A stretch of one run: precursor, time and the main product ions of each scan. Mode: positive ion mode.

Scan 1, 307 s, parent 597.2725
>50% | 597.2723
15-50% | 311.1398
<15% | 297.1265 595.3274 337.8554 332.1587 570.2245 299.1431 337.2078 533.4418 163.0183 368.9330 491.1134 513.1956 554.0330 594.4027 200.9384 314.8258

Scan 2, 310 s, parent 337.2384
>50% | 337.2343
<15% | 332.2411 123.0455 137.1093 200.0852 281.2376 105.0720 320.2255 317.0366 267.8197 315.2151 273.1490 312.1140 101.0567 333.3665 335.1426 119.0896 128.0018

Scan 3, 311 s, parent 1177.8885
>50% | 357.2809
15-50% | 785.5963 358.2844 786.6002
<15% | 375.2910 787.6042 749.5710 359.2861 339.2705 376.2920 393.3008 195.1410

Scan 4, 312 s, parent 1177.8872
>50% | 357.2811
15-50% | 785.5880 358.2833 786.5967
<15% | 375.2893 787.5968 201.1637 215.1800 275.2051 749.5683 339.2673 376.2928 767.5707 193.1221

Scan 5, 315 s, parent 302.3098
>50% | 302.3081
<15% | 88.0741 163.8936 139.1152 287.1260 279.0840 286.0060 172.0756 244.0412 279.1814 298.0849 242.2451 280.0063 291.8476

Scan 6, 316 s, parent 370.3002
>50% | 370.2983
15-50% | 85.0273
<15% | 268.2651 368.2818 103.0363 353.8616 167.0646 351.1310 302.9788 81.0679 322.0886 311.2148 216.0281 314.9437 330.0921 269.2711 325.1433 224.9436

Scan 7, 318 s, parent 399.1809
>50% | 399.1788
15-50% | 383.3365
<15% | 127.1104 384.3441 201.1667 365.3191 189.1657 359.1464 147.1150 281.3235 121.1042 202.1128 290.1004 135.1160 377.8590 257.2293 128.1243 241.2004

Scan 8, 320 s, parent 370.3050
>50% | 85.0280
15-50% | 268.2625 121.1036 331.2211 368.3591 311.2285 86.0331 153.0493 139.1191
<15% | 97.0986 351.3044 109.1024 183.9567 351.0996 368.2856 299.9250 255.9972 338.0044

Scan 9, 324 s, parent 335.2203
>50% | 335.2229
<15% | 293.2639 261.1277 326.7024 83.0869 319.1353 279.2417 217.0855 198.9588 300.0681 258.9210 315.1597 328.8967 97.0628 180.0812 212.0875 302.3512 308.9203

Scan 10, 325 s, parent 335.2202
>50% | 335.2216
<15% | 282.0714 117.0915 331.2102 212.9212 287.2878 316.1478 313.0245 211.0766 284.9957 302.0728 137.0634 313.1640 333.1986 240.0421 291.9901 214.0942 125.1302

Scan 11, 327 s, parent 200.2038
>50% | 200.2025
15-50% | 158.9681
<15% | 76.9253 88.0769 126.0482 189.0773 164.0903 148.9791 176.9754 139.1146 127.9876 156.9810

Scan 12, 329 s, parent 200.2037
>50% | 200.2013
15-50% | 176.9749
<15% | 175.9696 158.9648 176.0539 180.0699 153.0116 184.9593 155.9712 178.9416 156.9766 131.9793 185.9785 165.0061 162.9926 176.9548 178.9660 132.9267

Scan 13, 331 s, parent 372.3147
>50% | 372.3156
15-50% | 85.0287 370.2987
<15% | 268.2649 339.1490 326.2352 141.1308 312.9599 355.2655 167.0376 185.1352 243.0128 313.2480 247.0583 254.2074 298.1793 86.0334 293.9266

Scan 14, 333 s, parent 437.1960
>50% | 437.1944
<15% | 153.0112 170.9455 290.1957 144.0998 348.0560 130.0669 352.1885 391.0556 378.8248 414.0102 406.7320 81.0695 384.1834 263.2380 301.0472 324.9885 365.0564

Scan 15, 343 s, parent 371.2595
>50% | 85.0268 371.2623
15-50% | 313.2390 109.0969 207.0531 300.2303 235.1704 179.0795 350.0163 230.2221 110.1054 309.6966 257.9685 84.0829 306.9951 343.1188 125.0620 172.9442

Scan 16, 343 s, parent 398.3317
>50% | 398.3269
15-50% | 396.3087 337.2159
<15% | 334.0172 85.0272 163.0649 245.0719 317.0774 378.0104 289.0664 113.1218 243.8657 163.0226 310.8664 331.2202 84.9576 383.2808 94.0735

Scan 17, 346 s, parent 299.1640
>50% | 299.1609
15-50% | 282.2790 282.8920
<15% | 189.0156 295.0837 275.0409 174.0655 221.0446 237.2266 264.2742 83.0469 174.1280 177.9682 284.2998 229.1757 267.1220 190.1433 257.0947

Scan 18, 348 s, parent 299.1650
>50% | 299.1637
<15% | 282.2598 282.2764 249.0624 232.9251 213.2012 246.9780 282.1952 261.2197 276.1740 278.9489 86.0581 254.8900 147.1193 228.9724 233.0646 215.2016 271.1316

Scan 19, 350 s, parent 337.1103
>50% | 337.1064
<15% | 276.8989 185.1349 205.0410 109.1057 97.0651 328.9042 137.0507 248.8543 215.1149 151.0373 147.0511 320.3019 332.2181 265.1830 319.0037

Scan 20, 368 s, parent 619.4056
>50% | 619.4066
15-50% | 245.9411 540.0115
<15% | 558.0242 393.9716 413.9798 267.9410 477.9876 311.9520 351.9661 243.9418 247.9330 289.9428 246.9316 104.1072 475.9907 269.9394 307.9619

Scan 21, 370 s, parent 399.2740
>50% | 399.2748
<15% | 85.0283 337.2108 283.2657 362.7171 296.3022 167.0402 319.2360 147.1201 199.0973 242.1008 344.0768 145.1000 217.1607 239.2355 86.0342 162.1144 247.9432

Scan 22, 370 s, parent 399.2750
>50% | 399.2732
<15% | 85.0276 299.1577 251.2558 279.3394 276.1666 127.8826 149.0940 105.1116 163.0000 331.0844 341.2004 338.3434 357.7219 109.1002 281.1122 296.3000 357.2230

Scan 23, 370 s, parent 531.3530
>50% | 531.3510
<15% | 86.0969 452.2025 244.0511 109.0268 222.1130 415.2471 138.1252 286.1571 435.6662 501.0478 261.1242 407.9924 485.2598 216.9756 480.0505 488.8064 109.1001

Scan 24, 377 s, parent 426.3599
>50% | 426.3620
15-50% | 424.3459 85.0266
<15% | 357.2246 406.6696 217.1065 284.1342 424.2799 144.0992 321.2271 367.2908 149.1391 339.2266 382.9423 401.4676 277.0742 322.1301 409.6945

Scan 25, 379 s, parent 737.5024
>50% | 737.5081
15-50% | 184.0747 735.4603
<15% | 734.5756 99.0795 283.2578 548.6223 195.0820 564.2961 185.0748 715.5750 485.1191 679.6626 697.4249 80.9350 116.9201 195.0328 284.1253

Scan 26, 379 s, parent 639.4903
>50% | 339.2234 639.4901 357.2336 375.2467
15-50% | 358.2368 340.2282
<15% | 321.2126 376.2480 341.2300 322.2263 337.1065 359.2282 343.2209 339.1428 375.2085

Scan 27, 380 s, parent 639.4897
>50% | 639.4908 339.2235 357.2332
15-50% | 375.2438 358.2349 340.2287 376.2493
<15% | 321.2110 341.2278 322.2161 337.1077 359.2153 360.2450 375.2044 359.2382 265.1401 195.8838 320.1985

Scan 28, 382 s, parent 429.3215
>50% | 429.3228
15-50% | 427.3622
<15% | 426.3585 354.1186 137.1326 309.2797 231.1426 364.2029 258.0339 426.2768 195.0285 178.1693 277.1604 335.0123 341.2387 373.1640 224.9144 266.9799

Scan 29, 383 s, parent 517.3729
>50% | 517.3732
<15% | 184.0802 104.1069 459.2517 313.2851 233.1239 267.0562 88.0367 128.9850 437.8642 380.2384 463.1564 80.9488 241.8402 460.2601 225.2036 382.1847 146.9817

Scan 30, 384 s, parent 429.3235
>50% | 429.3201
<15% | 427.3599 85.0277 426.3597 179.1501 427.2495 269.1462 166.0857 309.2867 386.7993 184.0717 118.9201 353.2025 396.2488 369.3428 304.2010 306.1428 162.9939

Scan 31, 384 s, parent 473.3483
>50% | 473.3494
<15% | 117.0959 175.1408 324.7217 435.1773 418.0170 453.8294 312.2055 430.9032 324.2157 200.9040 403.1384 417.1905 320.9619 322.2632 381.3049 401.2385 122.0620

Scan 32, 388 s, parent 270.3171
>50% | 270.3189
<15% | 251.1666 236.2442 233.0559 209.1525 229.9867 100.0738 183.2134 228.8430 85.1032 240.0511

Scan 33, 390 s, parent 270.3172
>50% | 270.3188
<15% | 85.1016 248.1279 193.0757 224.9406 251.2100 80.9466 230.1375 216.1375 179.1623

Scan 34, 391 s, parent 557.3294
>50% | 557.3338
<15% | 81.0702 534.0624 535.2683 555.2880 162.9233 391.0859 513.9752 288.9275 510.2592 324.1854 361.1514 418.8949 473.1830 297.0800 546.8702 239.1602 300.9220

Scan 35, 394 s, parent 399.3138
>50% | 399.3093
<15% | 337.2056 341.2802 343.9085 86.0969 382.3448 312.2052 282.0597 292.9249 331.1901 359.2522 163.0080 239.2399 336.0323 162.9392 303.1764 342.2722 397.2275

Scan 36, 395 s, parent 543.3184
>50% | 543.3157
15-50% | 497.3080
<15% | 335.1830 537.6083 255.2296 409.0071 291.2238 527.3494 314.2793 394.3123 497.3433 230.9237 194.9205 285.1735 342.2999 527.1547 337.2126 363.0441

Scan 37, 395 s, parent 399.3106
>50% | 399.3089
<15% | 85.0275 338.0031 154.0204 271.0418 86.0960 184.0765 313.2043 337.1995 348.2376 367.0000 195.0712 337.0368 214.9234 339.2379 79.0553 317.1354 87.0959

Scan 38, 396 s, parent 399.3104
>50% | 399.3124
<15% | 85.0288 103.0455 165.1744 299.2077 319.2021 346.9941 90.9779 86.0310 246.1566 379.6885 127.0011 307.6832 205.0689 299.1561 213.0776 328.9861 334.2597

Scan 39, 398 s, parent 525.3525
>50% | 525.3495 341.3056 342.3087
15-50% | 106.0519 421.2701 155.0059 184.0738 354.3025 523.3307 246.9885 522.4374
<15% | 199.0277 267.2683 371.0496 227.0668 327.0753 337.2119 88.0399

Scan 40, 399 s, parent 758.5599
>50% | 184.0749
<15% | 185.0718 678.9776 583.3190 595.9710 293.1194 281.2166 471.1017 428.9128 126.0525 168.0661 562.9780 297.1339 339.1380 507.4899 664.6724 265.1067 305.1826

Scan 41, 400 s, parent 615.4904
>50% | 615.4944 104.1074 415.2489 177.1092 286.8557 133.0852 89.0610 259.1709 597.4656 601.6757 553.3030 250.9607 467.7873 248.9220
15-50% | 371.2348 463.6511 264.2326 289.9451

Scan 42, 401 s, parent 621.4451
>50% | 619.4430
<15% | 540.0095 245.9374 621.4519 619.3595 393.9765 413.9826 558.0142 415.9699 477.9972 254.9285 351.9642 289.9493 287.9530 475.9927 243.9427 269.9338 436.9713

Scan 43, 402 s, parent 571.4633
>50% | 371.2336
15-50% | 133.0870 313.2776 554.4297 529.2880 561.9984 540.2841 117.0905 190.0460 186.1375 230.2009 543.2789 127.0164 415.1684 521.8683 82.9445 543.0281 371.1462

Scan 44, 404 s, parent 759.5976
>50% | 184.0741
<15% | 185.0767 125.0019 551.1902 184.1430 184.0301 86.0947 202.0931 507.4692

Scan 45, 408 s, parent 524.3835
>50% | 184.0757
15-50% | 341.3118 524.3801
<15% | 508.3061 106.0501 421.2763 522.3616 242.2824 342.3112 252.0135 177.1621 104.1025 495.0414 151.1451 173.0201 81.0701 237.0465 354.3139

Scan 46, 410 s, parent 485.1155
>50% | 485.1172
15-50% | 341.3079 482.3597 342.3109 106.0531
<15% | 482.3087 259.0739 435.3305 162.1086 299.2704 441.2041 133.1419 225.0620 313.2704 252.1831 302.0685 439.1151 464.3222

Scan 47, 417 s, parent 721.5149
>50% | 721.5130
15-50% | 184.0745
<15% | 164.9917 125.9870 412.1778 152.9565 275.1708 542.4944 677.8131 426.9366 227.0950 237.0167 718.4824 718.5381 80.9474 286.1422 331.0598 212.1376

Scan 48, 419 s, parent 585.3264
>50% | 585.3309
15-50% | 371.2202 539.3217
<15% | 583.3958 221.1391 187.0603 451.2167 438.1974 109.0303 582.3224 110.0225 251.1488 542.3027 254.1206 286.1313 284.1853 314.2794 452.8598

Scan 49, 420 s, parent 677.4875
>50% | 677.4861
15-50% | 184.0749 537.4882
<15% | 317.0591 538.5251 675.5583 463.7624 515.3812 181.0886 566.6343 585.2642 378.1190 390.9812 423.2009 489.9860 225.0195 527.2847 337.1104

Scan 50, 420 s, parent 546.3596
>50% | 546.3579 487.2777
15-50% | 146.9846 341.2746 86.0976 341.3077 488.2941 86.0676 369.3102 486.1070 184.1692
<15% | 81.0336 322.3112 283.0061 488.9571 543.3953 228.9767 505.3405

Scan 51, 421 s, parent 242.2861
>50% | 242.2866
<15% | 186.0216 224.1752 85.1023

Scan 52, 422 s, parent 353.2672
>50% | 353.2674
<15% | 331.2991 184.0737 131.0900 351.2572 216.9207 264.2747 251.7784 117.0763 330.8896 113.0539 121.1055 277.2467 313.2934 230.1619 351.1191 317.1757 307.2925

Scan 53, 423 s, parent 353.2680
>50% | 353.2686
15-50% | 331.3037 184.0737 264.2679
<15% | 343.2859 77.0040 350.3250 95.0178 319.1858 101.0426 104.1050 349.1918 90.9755 300.0174 204.9909 219.0194 332.3093 95.0775

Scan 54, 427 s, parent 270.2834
>50% | 270.2798
15-50% | 85.0996 233.0831 235.1618 248.9948 169.0071 137.0959 234.0705 208.1230 229.1443

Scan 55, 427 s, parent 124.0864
>50% | 124.0900
<15% | 116.9713

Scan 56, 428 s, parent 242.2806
>50% | 131.9527 223.1463 207.1009 116.0012 85.1004 165.1335

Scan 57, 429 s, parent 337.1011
>50% | 337.1057
15-50% | 335.3424
<15% | 279.1405 277.1859 305.1066 335.2520 288.8804 164.1544 290.2586 125.0985 80.9487 225.0370 144.9933 312.0214

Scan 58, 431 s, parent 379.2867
>50% | 379.2874
<15% | 157.9507 368.0099 262.1296 312.1835 80.0257 163.0707 239.0647 128.9529 158.9626 245.0781 184.0740 189.0215 355.2262 138.0380 191.0683 228.9045 264.9276

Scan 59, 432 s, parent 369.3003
>50% | 369.2990
<15% | 103.0878 352.3181 198.8606 327.3443 339.4043 294.1533 367.2056 184.0771 223.0994 257.2268 335.3073 345.2146 324.2878 136.9394 350.1380

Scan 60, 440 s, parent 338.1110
>50% | 338.1070
15-50% | 320.2566 221.0876 203.0570 161.0623 194.1514 224.8860 219.0056

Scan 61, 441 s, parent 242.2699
>50% | 85.1002
15-50% | 178.9665 226.0950 203.1434 192.9170

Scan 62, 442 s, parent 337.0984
>50% | 269.0130 257.1239 239.2363 335.3457
15-50% | 80.9474 219.8907 271.0292 335.2506

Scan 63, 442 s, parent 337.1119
>50% | 337.1084
<15% | 81.0696 307.0111 317.1499 181.0838 294.9070 172.0877 163.0061 168.8696 335.2659 279.2109

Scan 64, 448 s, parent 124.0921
>50% | 116.9748 115.9653 84.0607 114.9458

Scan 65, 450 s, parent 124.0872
>50% | 124.0873
<15% | 116.9728

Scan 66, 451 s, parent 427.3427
>50% | 427.3414
15-50% | 166.0913
<15% | 208.8898 178.8944 252.1479 144.1041 314.8429 140.9598 227.9560 410.9211 170.9111 306.8930 326.2523 408.2442 194.9921

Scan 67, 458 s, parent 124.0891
>50% | 124.0883
<15% | 84.0450

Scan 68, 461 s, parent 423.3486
>50% | 423.3491
<15% | 252.8877 218.9237 227.1258 149.0470 308.1174 321.1394 385.1753 413.3638 90.9776 95.0628 421.7231 184.8942 239.1447 155.0057 231.1208 421.2325 242.8217

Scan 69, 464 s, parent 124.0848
>50% | 124.0863
<15% | 116.9732

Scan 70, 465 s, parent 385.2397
>50% | 385.2370
<15% | 365.2831 366.3824 338.3494 324.1910 109.0631 383.2314 125.1315 97.1002 159.1199 255.0147 383.2872 99.0801 247.0552 297.1320 284.1205

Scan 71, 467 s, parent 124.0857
>50% | 124.0871
<15% | 97.0761 102.9557

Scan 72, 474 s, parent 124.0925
>50% | 83.0617 116.9687

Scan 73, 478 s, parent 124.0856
>50% | 124.0868
<15% | 83.0617 115.9523 92.9416

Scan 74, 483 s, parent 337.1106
>50% | 308.8969 335.2207 299.9847 138.9074 134.9578 146.9941
15-50% | 190.9077 82.9482 308.2928 193.1963

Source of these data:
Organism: Homo sapiens
Mass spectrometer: impact
Preparation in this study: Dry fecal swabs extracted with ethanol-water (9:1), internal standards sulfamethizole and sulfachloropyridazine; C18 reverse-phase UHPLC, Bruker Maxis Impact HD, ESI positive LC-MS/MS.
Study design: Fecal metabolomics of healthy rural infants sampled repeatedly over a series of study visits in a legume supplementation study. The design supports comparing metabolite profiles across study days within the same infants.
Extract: ethanol-water (9:1)
Method: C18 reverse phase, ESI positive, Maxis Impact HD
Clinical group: healthy
Material: feces
Time: day 18
Data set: Malawi Legume Study
